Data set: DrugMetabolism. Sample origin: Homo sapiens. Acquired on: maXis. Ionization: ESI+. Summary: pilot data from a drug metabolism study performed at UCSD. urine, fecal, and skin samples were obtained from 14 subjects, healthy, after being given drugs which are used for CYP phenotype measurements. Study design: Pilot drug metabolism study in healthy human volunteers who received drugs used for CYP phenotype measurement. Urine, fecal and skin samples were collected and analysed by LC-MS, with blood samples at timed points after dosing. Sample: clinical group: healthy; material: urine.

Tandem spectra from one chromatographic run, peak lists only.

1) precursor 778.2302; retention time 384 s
371.101 100
355.072 93
299.064 82
445.124 69
359.026 54
372.100 51
223.062 38
357.069 35
429.092 34
373.103 33
356.072 31
297.083 31
430.094 28
360.031 22

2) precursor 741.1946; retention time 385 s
299.063 100
503.107 45
504.111 35
429.091 34
359.029 28
355.073 26
415.041 25
505.105 25
281.052 20
300.058 19
149.042 18
430.094 18
239.094 17
301.058 15

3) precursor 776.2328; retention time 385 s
355.073 100
371.103 94
299.061 40
445.117 39
429.088 33
446.120 33
372.103 32
223.064 26
373.100 24
430.098 17
356.073 16
285.009 16
359.027 16
300.067 16

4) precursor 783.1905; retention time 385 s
781.188 100
783.189 44
374.105 16
447.121 14
301.063 14
357.065 10
372.109 10
356.076 9
663.449 9
373.103 8
375.100 7
781.132 7
446.130 7
781.306 7

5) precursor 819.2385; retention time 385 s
355.075 100
371.102 83
445.123 56
503.108 56
299.060 49
356.076 49
372.100 45
223.064 40
359.026 37
281.049 34
429.087 32
430.099 29
373.100 27
149.044 27

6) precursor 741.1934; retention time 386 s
299.063 100
503.109 84
429.090 41
300.062 37
504.111 34
281.051 28
430.086 25
239.096 25
415.038 24
505.109 21
359.031 20
360.027 17
431.089 16
301.064 15

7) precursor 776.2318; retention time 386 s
371.104 100
355.072 84
445.119 71
429.092 44
299.066 34
446.123 34
297.084 30
372.101 30
356.077 28
285.007 24
359.028 21
373.099 17
300.061 16
266.996 16

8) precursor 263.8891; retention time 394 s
262.136 100
252.910 26
253.901 19
130.046 17
217.888 15
236.914 13
137.074 11
147.076 9
220.869 8
150.958 8
261.891 7
106.945 6
221.066 6
261.124 6

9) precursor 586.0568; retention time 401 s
586.049 100
558.019 42
584.540 15
560.019 12
195.138 10
397.075 9
288.962 8
290.816 8
305.100 8
190.905 8
393.965 8
182.877 7
470.202 7
250.915 7

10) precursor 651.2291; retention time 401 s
337.102 100
338.104 16
159.002 6
561.993 6
263.234 6
308.060 6
545.032 6
115.963 5
577.761 5
601.521 5
323.033 5
484.266 5
607.994 5
629.856 5

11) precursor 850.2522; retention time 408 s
355.070 100
371.105 90
445.120 36
447.119 36
429.091 30
267.000 30
285.007 30
446.120 28
299.063 27
359.035 27
430.090 26
223.061 24
356.065 23
373.091 22

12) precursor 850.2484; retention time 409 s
371.103 100
355.070 66
445.120 56
372.101 42
446.119 37
356.070 34
429.092 31
359.031 23
299.062 21
285.010 20
850.252 17
373.103 17
297.082 17
300.068 17

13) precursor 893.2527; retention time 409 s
355.072 100
371.100 81
299.062 51
429.090 46
356.074 46
445.121 44
372.103 40
357.067 36
239.096 29
373.101 28
297.085 25
359.032 24
446.118 23
223.064 21

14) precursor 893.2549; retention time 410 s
355.070 100
371.104 81
356.073 47
299.063 38
445.120 36
223.064 25
429.092 24
357.073 21
373.106 21
359.029 18
430.093 17
446.126 16
372.100 15
297.083 15

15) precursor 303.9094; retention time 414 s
280.901 100
262.891 91
281.908 77
234.895 75
254.902 50
298.911 49
191.887 46
299.916 41
279.911 39
203.068 32
252.911 31
239.904 30
175.955 27
200.115 26

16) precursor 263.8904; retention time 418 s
262.133 100
231.879 14
139.092 13
194.904 13
215.895 12
220.874 10
205.059 10
141.979 9
217.973 9
168.063 9
210.884 8
252.903 8
246.876 8
254.911 7

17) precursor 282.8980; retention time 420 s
261.898 100
233.894 34
177.111 19
243.880 18
215.890 18
259.903 17
133.082 17
279.905 17
210.880 16
89.056 15
251.906 14
231.883 11
256.891 11
220.869 11

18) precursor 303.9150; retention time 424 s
280.899 100
298.917 68
252.906 59
262.887 42
282.888 36
281.904 33
263.887 27
250.888 23
209.876 19
300.911 19
236.908 18
201.046 18
254.898 17
220.864 16

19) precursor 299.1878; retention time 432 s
299.185 100
283.178 12
248.910 6
294.001 6
240.147 6
249.969 6
256.953 6
260.819 6
167.136 5
239.141 5
258.909 5
89.065 5
147.989 5
275.910 5

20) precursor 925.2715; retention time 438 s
371.106 100
355.070 92
429.092 50
445.121 48
299.062 36
372.103 35
356.075 33
373.100 25
359.031 21
357.068 20
266.999 18
447.118 17
925.275 17
446.114 17

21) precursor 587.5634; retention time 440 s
586.042 100
558.020 97
266.918 25
99.130 22
167.990 22
413.977 21
119.944 21
444.945 21
475.998 21
191.892 18
525.064 18
532.000 18
561.027 18
279.166 17

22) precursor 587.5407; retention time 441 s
558.015 100
117.961 31
329.961 26
475.993 26
558.065 24
111.035 23
187.972 21
227.930 21
376.453 21
290.003 20
576.905 20
584.741 20
381.740 18
516.361 18

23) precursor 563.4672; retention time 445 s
282.280 100
310.311 91
237.112 66
293.173 34
327.337 33
299.303 28
281.296 23
283.283 22
209.117 21
311.315 21
563.473 18
507.410 18
210.116 7
191.104 7

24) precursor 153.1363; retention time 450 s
153.136 100
111.092 6
110.070 3
125.066 3
124.085 3
145.918 2

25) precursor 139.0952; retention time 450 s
139.093 100
98.091 17
86.056 17
110.055 14
137.109 14
126.963 12
130.949 10
121.078 9

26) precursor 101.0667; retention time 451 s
101.066 100
98.004 9
99.004 5
